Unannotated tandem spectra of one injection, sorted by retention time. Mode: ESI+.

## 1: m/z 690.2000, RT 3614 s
strong (>30%): 431.1335 432.1580 433.1397 434.1036 435.1249
medium (5-30%): 343.1075 344.0571 345.1509 357.1839 358.1344 359.1080 430.1400 672.7161 673.7729
weak (<5%): 356.1522 361.1299 549.5878 671.7178

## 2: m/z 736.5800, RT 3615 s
strong (>30%): 184.0736
medium (5-30%): 185.0773 186.0779

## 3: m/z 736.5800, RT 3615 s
strong (>30%): 184.0297 184.9936
medium (5-30%): 185.9997 612.6150

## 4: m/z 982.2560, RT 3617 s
strong (>30%): 266.9898 280.9967 281.9979 340.9810 355.0239 356.0971 371.0928 372.0997 429.1453 430.1694 433.3036 434.2894 445.1461 446.0841
medium (5-30%): 248.9900 268.0871 297.0747 298.0857 325.0117 342.0420 405.2333 431.2000 432.2508 503.1867 519.1934 520.1519 669.5029 964.7759

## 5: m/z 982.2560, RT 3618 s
strong (>30%): 280.9660 340.9854 355.0280 371.0502 429.0302 433.2359 445.0564
medium (5-30%): 250.9756 264.9615 266.9271 285.1104 297.0599 325.0188 405.2551 415.1367 431.2051 434.2609 503.1121 519.1262 963.7725 964.8562
weak (<5%): 299.0663 313.2589

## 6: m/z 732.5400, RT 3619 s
strong (>30%): 184.0371 392.3119 393.3260 394.2776 591.6154
medium (5-30%): 339.2888 340.2729 341.2753 364.2703 365.2776 366.2557 367.3214 368.2945 369.3342 714.6425

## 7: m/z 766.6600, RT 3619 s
strong (>30%): 264.2481 586.6478
medium (5-30%): 588.6696 604.6576
weak (<5%): 574.6875

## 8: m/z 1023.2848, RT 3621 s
strong (>30%): 417.3010 476.1875 581.5018 625.5835 649.6808 717.7194 742.7882 802.9927 810.8853 816.4307 829.6895 830.9056 897.3359 923.9808 950.9172 963.4824 977.2979 1004.8693
medium (5-30%): 230.0051 339.0410 419.3582 564.5784 603.6339 612.5803 672.6321 724.2172 781.3551 786.4805

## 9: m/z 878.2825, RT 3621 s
strong (>30%): 829.2528
medium (5-30%): 236.9959 607.1656 828.6154

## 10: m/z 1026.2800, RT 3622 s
strong (>30%): 371.0950 403.2152 428.9183 506.1312 553.6086 633.5651 683.8027 725.6803 734.4503 747.9994 756.3925 764.5718 786.7397 824.0676 865.1495 949.9489 951.9781 953.1270 965.6112 1008.2095 1008.8811 1010.0028
medium (5-30%): 460.7070 621.2937 662.2606 697.3990 792.6427 908.7130

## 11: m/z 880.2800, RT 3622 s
strong (>30%): 237.0793
medium (5-30%): 223.0636 238.0798 239.0760
weak (<5%): 163.0605

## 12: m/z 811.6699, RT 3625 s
strong (>30%): 184.0384 751.6000 752.5933 793.7362
medium (5-30%): 627.6001 628.6113 753.4064
weak (<5%): 631.6659

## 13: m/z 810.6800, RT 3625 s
strong (>30%): 146.9819 184.0733 627.5316
medium (5-30%): 605.5499 751.5253

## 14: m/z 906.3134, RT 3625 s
strong (>30%): 829.2937
medium (5-30%): 237.1109 341.0346 355.1436 429.0944 504.5180 505.4786 824.6763 846.7715 887.9141 888.7767
weak (<5%): 506.4223 507.6117 821.7487

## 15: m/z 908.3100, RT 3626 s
strong (>30%): 371.2053 831.2150 848.5741 890.6868
medium (5-30%): 306.0569 341.0379 355.0851 357.1298 429.1592 430.1518 431.1423 445.0695 490.4724 505.3857 508.5430 607.2263 636.5540 668.8873 698.7473 786.9738 805.7872 820.7074 825.8263 826.7817 849.4526 871.7418 872.5714 889.8000

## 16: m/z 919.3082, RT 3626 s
strong (>30%): 255.2044 465.5233 733.8282 734.7429 757.7209 775.5450 832.6639 834.8054 837.6427 859.6892 861.7491 901.3771 901.9996 902.7920
medium (5-30%): 645.2565 655.5140 661.3635 688.8949 709.5454 711.4640 712.2084 756.6561 770.5488 784.5660 787.5680 819.7637 822.6691 831.6721

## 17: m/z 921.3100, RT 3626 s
strong (>30%): 785.7108 836.8689 861.6202 903.8043
medium (5-30%): 306.0675 311.3729 361.2763 433.3962 478.7152 592.2219 663.4967 690.1375 718.7953 763.8828 775.5448 783.4976 803.8972 810.7262 811.6278 822.7510 833.4799 834.5106 857.8761 862.7552 874.8949 879.7297 882.8870 885.6005

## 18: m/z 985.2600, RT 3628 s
strong (>30%): 281.1212 341.1667 342.0366 355.0544 356.1224 357.1907 358.1309 372.1659 374.2801 429.1638 430.1592 432.1552 445.0718 446.1651 447.2521 448.1020 521.2552 522.1899
medium (5-30%): 252.0411 267.0262 268.0275 282.0186 300.0126 343.0785 344.1504 371.2082 373.1306 431.1389

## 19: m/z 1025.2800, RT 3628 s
strong (>30%): 328.0070 403.4060 448.2714 493.5266 607.1884 708.4492 860.3182 921.8571 922.6603 988.7988 995.2798 1007.1477
medium (5-30%): 440.1873 582.4083 645.5906 707.8307 712.4298 743.6686 882.4379 966.8862

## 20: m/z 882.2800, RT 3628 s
strong (>30%): 237.0796 238.0800 239.0761
medium (5-30%): 163.0607 240.0774
weak (<5%): 223.0641 311.0989 313.0957

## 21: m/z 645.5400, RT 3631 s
strong (>30%): 287.2310 341.3076 627.5967 645.5480
medium (5-30%): 189.1111 203.1002 259.2253 269.1860 361.2506 362.2538
weak (<5%): 343.1387

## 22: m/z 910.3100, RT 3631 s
strong (>30%): 305.9798 649.6035 650.6579 833.1903 850.6776 851.7092 891.8298 892.6226
medium (5-30%): 283.0490 343.0716 357.2090 431.1636 504.5253 506.4202 626.3813 627.5653 628.5870 630.4673 725.6575 800.8923 808.7245 809.6071 815.4186 824.9393 825.8699 848.6427 849.7452 861.2834

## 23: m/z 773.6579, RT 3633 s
strong (>30%): 183.9664
medium (5-30%): 632.6204 755.6371
weak (<5%): 184.7972

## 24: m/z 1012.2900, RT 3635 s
strong (>30%): 355.1129 371.0868 372.1710 373.1456 429.1199
medium (5-30%): 281.1194 341.1352 343.0982 389.6663 403.3015 404.3595 416.4313 445.2722 446.2442 487.3527 505.1824 519.2585 565.5543 705.6083 822.4851 867.8792 880.0270 896.8345 953.8223 955.0549 969.9647 977.1660 978.8060

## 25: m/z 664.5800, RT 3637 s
strong (>30%): 342.3398 608.4606 647.6202
medium (5-30%): 287.2510 288.2122 311.3187 341.3289 343.3133 362.3201 552.4020 607.4980 629.5692 646.6945
weak (<5%): 309.2957 363.2763

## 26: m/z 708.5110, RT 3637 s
strong (>30%): 495.2664 551.3287 607.3917
medium (5-30%): 184.0734 185.0773 439.2037 663.4540

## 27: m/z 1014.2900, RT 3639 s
strong (>30%): 341.0532 810.6006 996.0192 996.8861
medium (5-30%): 342.0439 342.9374 357.1096 373.0316 389.3071 417.1783 431.0338 445.1532 446.0555 520.2074 523.2377 593.3892 693.3462 727.2374 729.5580 777.3776 784.8777 873.8699 926.1573 936.6342 939.8781 943.8340 955.7756 977.9847

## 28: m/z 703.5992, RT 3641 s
strong (>30%): 184.0733
medium (5-30%): 339.2899 340.2934

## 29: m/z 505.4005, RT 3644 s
strong (>30%): 460.3593 487.4425
medium (5-30%): 155.0120 235.1535 280.9744 282.0952 282.9687 341.1373 343.0245 417.1789 419.2950 429.3741 445.3439 446.2822 447.2633 455.4435 459.4078 461.3823 469.5262 470.2816 488.3528 489.1549 496.8143 497.4702
weak (<5%): 123.0466 137.0834 442.3392 443.3790

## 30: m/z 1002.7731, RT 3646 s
strong (>30%): 710.9325 721.6333 760.6953 894.0750 903.8431 921.9363 924.9403 939.9818 942.6754 957.9523 967.1129 985.1447 985.8380
medium (5-30%): 419.3269 420.3328 463.4246 623.6176 786.8525 809.7456 826.7067 845.9330 874.6411 915.7476 917.5714 927.1375 939.0643 944.8566 955.0404

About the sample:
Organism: Mus musculus
Acquired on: LTQ Orbitrap Velos
Method: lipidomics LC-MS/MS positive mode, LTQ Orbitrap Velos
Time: 4 days
Material: lung
Data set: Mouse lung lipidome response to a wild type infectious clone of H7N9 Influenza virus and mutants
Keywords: omics, lipidomics, H7N9
